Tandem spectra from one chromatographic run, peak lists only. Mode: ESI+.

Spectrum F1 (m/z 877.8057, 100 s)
vs >50%: 578.422	604.534
s 20-50%: 577.436	603.495	860.595
w <5%: 576.450	579.538	580.477

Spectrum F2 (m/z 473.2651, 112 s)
vs >50%: 427.200	428.086
m 5-20%: 109.129	322.954	343.960	344.872	357.000	363.045	365.405	414.778	434.867	438.138	441.041	456.100

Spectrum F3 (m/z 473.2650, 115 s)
vs >50%: 343.868	426.820	428.100
s 20-50%: 374.903	415.244	423.895	437.266	455.148
m 5-20%: 209.230	292.775	302.231	333.049	417.273	456.041

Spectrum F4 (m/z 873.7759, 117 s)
vs >50%: 856.534
m 5-20%: 573.408	574.479	576.535	578.358	599.339	600.547	601.650	602.322	838.736	865.342
w <5%: 393.416	575.412	600.016

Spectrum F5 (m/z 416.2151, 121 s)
vs >50%: 119.120	120.093
m 5-20%: 127.051	133.108	294.955	295.992
w <5%: 128.063	134.072	276.972	278.048	280.061	398.315

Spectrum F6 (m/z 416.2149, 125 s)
vs >50%: 119.123	120.119
m 5-20%: 127.060	133.070	295.032	296.013
w <5%: 117.072	134.100	277.048	278.134	279.103	280.132

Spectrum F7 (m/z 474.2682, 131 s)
vs >50%: 415.192	429.166	439.362
s 20-50%: 456.318
m 5-20%: 281.315	395.412	413.307	421.092	442.234	454.217	457.077
w <5%: 127.000	364.273	465.091

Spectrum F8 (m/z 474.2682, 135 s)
vs >50%: 415.176	429.120	439.361
s 20-50%: 314.015	413.183	431.163	456.276	464.960
m 5-20%: 185.229	282.873	313.220	337.876	357.777	416.041

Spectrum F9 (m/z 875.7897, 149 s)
vs >50%: 576.386	602.466	858.746
s 20-50%: 575.416	577.482	578.516	601.508
m 5-20%: 603.530	604.447	840.708	858.175
w <5%: 313.317	314.120	339.274

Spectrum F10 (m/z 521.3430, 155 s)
vs >50%: 184.047	503.293
s 20-50%: 185.031

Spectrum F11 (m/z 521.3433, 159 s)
vs >50%: 184.052	503.316
s 20-50%: 185.044
m 5-20%: 502.339

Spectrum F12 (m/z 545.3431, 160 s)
vs >50%: 184.081	526.327
m 5-20%: 185.035	527.297

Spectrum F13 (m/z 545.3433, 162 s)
vs >50%: 184.083
s 20-50%: 526.302	527.312
m 5-20%: 185.040

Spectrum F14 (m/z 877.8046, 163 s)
vs >50%: 577.460	578.537	604.470
s 20-50%: 603.482	860.555
w <5%: 576.379	580.548	605.485	859.744

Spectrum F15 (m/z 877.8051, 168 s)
vs >50%: 577.430	578.452	604.418
s 20-50%: 603.435	860.499
w <5%: 576.540	580.444	602.534	842.700	861.065

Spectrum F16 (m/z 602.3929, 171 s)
vs >50%: 544.242
s 20-50%: 585.091
m 5-20%: 265.136	542.216	584.305
w <5%: 175.187	191.086	205.231	327.234	527.384	528.317	546.717

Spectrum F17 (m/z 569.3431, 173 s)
vs >50%: 184.059	550.314
s 20-50%: 551.289
m 5-20%: 185.058

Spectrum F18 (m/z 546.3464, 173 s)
vs >50%: 184.051	528.289
s 20-50%: 185.056	186.059	485.161
m 5-20%: 527.308
w <5%: 526.292

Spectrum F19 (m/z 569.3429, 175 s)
vs >50%: 184.092	550.307
s 20-50%: 551.292
w <5%: 185.033

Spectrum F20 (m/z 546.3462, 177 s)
vs >50%: 184.058	528.307
s 20-50%: 185.037
m 5-20%: 186.035	485.146	527.391
w <5%: 526.294

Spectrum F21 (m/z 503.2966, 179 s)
vs >50%: 362.221
s 20-50%: 485.119
m 5-20%: 361.283
w <5%: 444.227

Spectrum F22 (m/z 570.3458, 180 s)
vs >50%: 184.072	551.320	552.305
s 20-50%: 185.053
m 5-20%: 186.073	509.150
w <5%: 550.361

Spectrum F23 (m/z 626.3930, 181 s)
vs >50%: 465.287
s 20-50%: 327.141	568.228
m 5-20%: 566.310	609.080	609.697
w <5%: 354.967	437.422	493.441	606.347

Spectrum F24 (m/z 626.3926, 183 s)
vs >50%: 465.313
s 20-50%: 327.179	568.210
m 5-20%: 566.284	609.310
w <5%: 523.192	608.306

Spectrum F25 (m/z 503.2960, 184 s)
vs >50%: 362.217
s 20-50%: 485.117
m 5-20%: 361.215
w <5%: 270.180	288.151	442.217

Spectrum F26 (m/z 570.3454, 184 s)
vs >50%: 184.067	551.312	552.300
s 20-50%: 185.051
m 5-20%: 186.060	509.169
w <5%: 550.309

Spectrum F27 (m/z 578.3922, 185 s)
vs >50%: 265.246
s 20-50%: 247.311	520.237
m 5-20%: 238.767	239.278	266.269	313.252	321.340	503.475
w <5%: 179.204	240.230	314.366	319.355	504.556

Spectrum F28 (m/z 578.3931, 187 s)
vs >50%: 265.172
s 20-50%: 239.100	247.200	313.280	520.375
m 5-20%: 135.175	163.068	165.200	177.230	239.920	266.289	321.309
w <5%: 139.101	322.370

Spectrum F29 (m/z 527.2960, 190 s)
vs >50%: 386.213	509.124
s 20-50%: 385.217
m 5-20%: 508.197
w <5%: 180.992	294.204	312.197

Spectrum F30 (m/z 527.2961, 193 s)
vs >50%: 386.216	509.133
s 20-50%: 385.215
m 5-20%: 180.962	508.232
w <5%: 294.293	312.240	466.159

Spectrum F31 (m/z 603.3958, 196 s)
vs >50%: 545.263
s 20-50%: 265.256
m 5-20%: 247.298	321.309	339.313	544.181	585.227	586.280
w <5%: 163.125	263.264	518.461	529.655	584.478

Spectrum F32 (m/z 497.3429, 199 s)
vs >50%: 184.049	479.305
s 20-50%: 185.012
w <5%: 478.334

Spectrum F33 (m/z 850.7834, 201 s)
vs >50%: 577.449
s 20-50%: 551.384
m 5-20%: 576.530	578.551	579.530	833.599
w <5%: 549.524	550.375	575.590

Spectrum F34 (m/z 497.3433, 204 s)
vs >50%: 184.089	479.270
m 5-20%: 185.062

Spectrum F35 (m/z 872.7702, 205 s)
vs >50%: 855.664
s 20-50%: 573.379	575.420	599.475	601.363	837.607
m 5-20%: 577.517
w <5%: 659.459

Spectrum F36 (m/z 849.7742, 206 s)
vs >50%: 575.477	576.462	578.441
s 20-50%: 549.433	550.371	552.475	577.431	832.593
m 5-20%: 551.479	604.546
w <5%: 574.869	603.434

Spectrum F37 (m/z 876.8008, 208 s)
vs >50%: 577.449	603.521
s 20-50%: 859.715
m 5-20%: 576.436	602.483
w <5%: 575.550	578.612	579.296	858.848

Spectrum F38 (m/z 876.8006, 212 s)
vs >50%: 577.425	603.438
s 20-50%: 859.532
m 5-20%: 576.469	602.549
w <5%: 575.417	579.357	604.422	605.454	841.719

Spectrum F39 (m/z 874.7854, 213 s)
vs >50%: 575.477	577.414	601.431	857.505
s 20-50%: 603.449
m 5-20%: 839.598
w <5%: 313.275	339.295	573.503	576.571	858.145

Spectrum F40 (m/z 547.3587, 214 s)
vs >50%: 184.063
s 20-50%: 528.294	529.292
m 5-20%: 185.051

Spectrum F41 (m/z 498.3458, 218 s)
vs >50%: 480.303
s 20-50%: 184.073
m 5-20%: 185.046	186.044
w <5%: 437.201	478.290

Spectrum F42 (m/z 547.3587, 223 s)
vs >50%: 184.055	528.293	529.312
m 5-20%: 185.050

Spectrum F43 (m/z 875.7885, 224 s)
vs >50%: 576.408	602.418	858.760
s 20-50%: 575.469	577.454	578.557	601.434
m 5-20%: 604.532	840.626
w <5%: 312.999	563.594	603.201	603.740	731.955

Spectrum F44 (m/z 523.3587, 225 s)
vs >50%: 184.057	505.305
s 20-50%: 185.062
w <5%: 504.231

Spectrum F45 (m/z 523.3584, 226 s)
vs >50%: 184.073	505.323
s 20-50%: 185.052
m 5-20%: 504.365
w <5%: 125.045

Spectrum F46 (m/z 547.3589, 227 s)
vs >50%: 184.062	528.324	529.312
m 5-20%: 185.030

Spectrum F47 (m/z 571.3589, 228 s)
vs >50%: 184.087	552.283
s 20-50%: 553.302
m 5-20%: 185.049

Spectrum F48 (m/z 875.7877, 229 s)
vs >50%: 576.428	601.473	602.516	858.586
s 20-50%: 575.405	577.435	578.508	604.575
m 5-20%: 603.532	840.714	857.955
w <5%: 313.364

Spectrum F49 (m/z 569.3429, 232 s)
vs >50%: 184.092	550.278
s 20-50%: 551.305
m 5-20%: 185.043	509.184
w <5%: 510.193

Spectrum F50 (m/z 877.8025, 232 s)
vs >50%: 578.481	604.522
s 20-50%: 577.513	603.396	860.658
m 5-20%: 580.515
w <5%: 576.395	579.684

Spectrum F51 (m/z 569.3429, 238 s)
vs >50%: 184.068	550.312
s 20-50%: 551.317
w <5%: 185.047	509.172

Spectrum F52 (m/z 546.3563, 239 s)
vs >50%: 184.081	528.317
s 20-50%: 527.325
m 5-20%: 185.058
w <5%: 186.031	485.199	486.194	487.217	529.179

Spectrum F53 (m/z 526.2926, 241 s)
vs >50%: 385.223	508.169
s 20-50%: 507.369
w <5%: 184.040	185.161	293.175	311.199	465.174	483.204

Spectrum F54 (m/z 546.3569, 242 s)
vs >50%: 528.305
s 20-50%: 184.060	527.324
m 5-20%: 185.041	529.185
w <5%: 186.058	485.219	486.195	487.221

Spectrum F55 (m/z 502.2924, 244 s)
vs >50%: 361.172	484.155
s 20-50%: 441.194
m 5-20%: 459.184	485.144
w <5%: 269.142	287.188

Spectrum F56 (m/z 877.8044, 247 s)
vs >50%: 577.462	578.473	604.458
s 20-50%: 603.506	860.635
w <5%: 575.567	580.506

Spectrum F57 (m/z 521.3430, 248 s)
vs >50%: 184.030	502.308	503.289
m 5-20%: 185.132

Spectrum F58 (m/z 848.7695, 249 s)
vs >50%: 575.402	577.440
s 20-50%: 549.420	551.404
m 5-20%: 603.457	831.403
w <5%: 574.469	576.475

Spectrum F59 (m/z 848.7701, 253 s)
vs >50%: 575.410	577.415
s 20-50%: 549.344	551.411
m 5-20%: 603.507	831.632
w <5%: 574.410	576.456

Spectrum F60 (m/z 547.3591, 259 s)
vs >50%: 184.071	528.350	529.250
m 5-20%: 185.053	530.180

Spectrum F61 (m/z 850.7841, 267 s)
vs >50%: 577.468
s 20-50%: 551.392
m 5-20%: 576.467	578.622	579.585	833.485
w <5%: 549.428	550.370	575.428

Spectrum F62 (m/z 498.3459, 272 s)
vs >50%: 480.293
s 20-50%: 184.076
m 5-20%: 185.058	186.050	437.162
w <5%: 478.264	479.352

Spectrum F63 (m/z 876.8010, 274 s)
vs >50%: 577.440	603.447
s 20-50%: 859.578
m 5-20%: 602.489
w <5%: 575.542	576.432	579.570	605.543	841.610	858.908

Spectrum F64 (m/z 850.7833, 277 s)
vs >50%: 577.441
s 20-50%: 551.427
m 5-20%: 550.470	576.435	578.524	579.495	833.519
w <5%: 549.514	552.524	553.370

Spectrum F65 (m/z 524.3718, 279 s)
vs >50%: 184.056	506.318
m 5-20%: 505.313

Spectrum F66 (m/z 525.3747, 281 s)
vs >50%: 184.072	507.348
m 5-20%: 185.066	506.341

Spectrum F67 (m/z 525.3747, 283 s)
vs >50%: 507.340
s 20-50%: 184.080
m 5-20%: 185.043	506.341

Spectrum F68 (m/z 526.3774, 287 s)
vs >50%: 508.325
s 20-50%: 184.049
m 5-20%: 185.034	186.064	465.214	507.389
w <5%: 506.324	509.188

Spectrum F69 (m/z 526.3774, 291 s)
vs >50%: 508.319
s 20-50%: 184.058
m 5-20%: 185.042	186.047	465.193	507.371
w <5%: 506.329

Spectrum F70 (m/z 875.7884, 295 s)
vs >50%: 576.421	602.541	858.528
s 20-50%: 575.447	578.583	601.438	604.520
m 5-20%: 577.632	603.536	840.656	859.158
w <5%: 313.290	574.453

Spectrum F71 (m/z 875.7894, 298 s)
vs >50%: 576.411	602.576	858.539
s 20-50%: 575.466	578.525	601.429	604.545
m 5-20%: 577.172	577.690	603.467	840.770
w <5%: 662.637

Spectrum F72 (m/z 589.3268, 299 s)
vs >50%: 531.180	571.307
s 20-50%: 235.083	277.262	571.904
m 5-20%: 200.044	265.271	310.769	431.034	459.326	460.140	515.398	516.138	572.413

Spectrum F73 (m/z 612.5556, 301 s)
vs >50%: 313.308	339.252	356.999	577.403	595.240
s 20-50%: 354.947	356.087
m 5-20%: 269.222	281.161	341.205	465.394	479.407	527.474	594.302

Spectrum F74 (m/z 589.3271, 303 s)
vs >50%: 531.220	571.497
s 20-50%: 520.953	572.397
m 5-20%: 235.240	237.080	314.167	391.181	397.047	411.033	453.420	460.418	513.418	521.505

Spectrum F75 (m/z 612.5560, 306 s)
vs >50%: 313.257	339.217	355.042	356.046	357.113	577.535
s 20-50%: 341.225	594.213	594.856	595.466
m 5-20%: 267.056	451.325	566.470	567.336

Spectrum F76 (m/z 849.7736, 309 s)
vs >50%: 550.368	575.404	576.424	578.437
s 20-50%: 549.451	552.386	577.561	832.541
m 5-20%: 551.405	604.454
w <5%: 313.354	780.961	814.717	831.661

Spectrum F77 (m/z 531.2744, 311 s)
vs >50%: 235.122	307.000	411.093
s 20-50%: 133.075	243.146	397.080
m 5-20%: 187.012	220.152	237.154	247.032	261.130	277.118	279.023
w <5%: 151.117

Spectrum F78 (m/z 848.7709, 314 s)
vs >50%: 575.439	577.437
s 20-50%: 549.371	551.395
m 5-20%: 603.440	831.262
w <5%: 576.481	831.787

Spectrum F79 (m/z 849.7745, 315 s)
vs >50%: 576.399	578.522
s 20-50%: 549.345	550.364	575.440	577.427	832.501
m 5-20%: 551.473	552.447	604.451
w <5%: 603.602	781.420

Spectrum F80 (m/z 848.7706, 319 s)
vs >50%: 549.350	575.446	577.444
s 20-50%: 551.359	831.466
m 5-20%: 603.444
w <5%: 574.462	576.475

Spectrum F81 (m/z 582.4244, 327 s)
vs >50%: 524.340	526.142
m 5-20%: 523.362	525.182	547.424	564.930	565.431
w <5%: 309.179	313.228	441.512	508.681	522.263	526.845	564.159

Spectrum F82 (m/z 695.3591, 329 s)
vs >50%: 184.115	395.297	397.301	421.393	575.363	677.158
s 20-50%: 423.377	659.407	662.407
m 5-20%: 185.031	398.231	507.447	603.453	663.419

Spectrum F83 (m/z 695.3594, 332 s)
vs >50%: 184.021	421.359	575.560
s 20-50%: 395.367	397.348	423.309	659.334	662.382
m 5-20%: 185.106	325.355	575.059	576.597	627.541	677.296

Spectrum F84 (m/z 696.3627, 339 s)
vs >50%: 397.261	423.188	577.455	637.256
s 20-50%: 184.164	396.164	576.436	627.309	628.192	636.328	679.483
m 5-20%: 422.200	624.563	663.473

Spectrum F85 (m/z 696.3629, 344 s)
vs >50%: 397.219	423.365	577.480	628.382
s 20-50%: 184.142	576.627	637.246	679.337
m 5-20%: 421.386	425.181	466.012	549.740	636.242	678.151

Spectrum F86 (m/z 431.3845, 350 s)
vs >50%: 243.788
s 20-50%: 173.102	228.109
m 5-20%: 131.130	163.131	175.074	191.176	198.208	209.106	226.093	227.086	342.956	362.717
w <5%: 385.236

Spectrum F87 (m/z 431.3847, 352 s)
vs >50%: 243.962
s 20-50%: 173.214	228.105
m 5-20%: 163.108	175.041	181.210	191.104	198.203	208.203	209.075	226.182	227.060	343.023	385.311

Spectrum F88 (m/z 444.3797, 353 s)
vs >50%: 311.256	376.151
s 20-50%: 325.347
m 5-20%: 188.103	339.175	358.309	398.960	412.319	425.980	427.063
w <5%: 284.034	370.140	375.141	409.323

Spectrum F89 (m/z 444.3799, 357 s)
vs >50%: 376.224
m 5-20%: 188.130	284.104	325.291	398.961
w <5%: 289.226	317.960	371.228	381.145	385.410	386.136	407.947	426.327	427.416

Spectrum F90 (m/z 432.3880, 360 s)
vs >50%: 243.784	244.826
s 20-50%: 228.233
m 5-20%: 163.188	173.135	175.057	192.133	209.207	210.263	227.205	229.260	344.033	386.417	387.171

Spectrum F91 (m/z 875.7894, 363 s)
vs >50%: 576.419	602.497	858.525
s 20-50%: 575.440	577.431	578.571	601.492	604.476
m 5-20%: 603.441	840.793

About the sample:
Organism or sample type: Mus musculus
MS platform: LTQ-FT Thermo Scientific
Material: hepatocyte lipid droplets
Treatment: fed high-fat diet
Genotype: wild type
Method: phospholipid positive mode LC-MS, FT-ICR
Dataset: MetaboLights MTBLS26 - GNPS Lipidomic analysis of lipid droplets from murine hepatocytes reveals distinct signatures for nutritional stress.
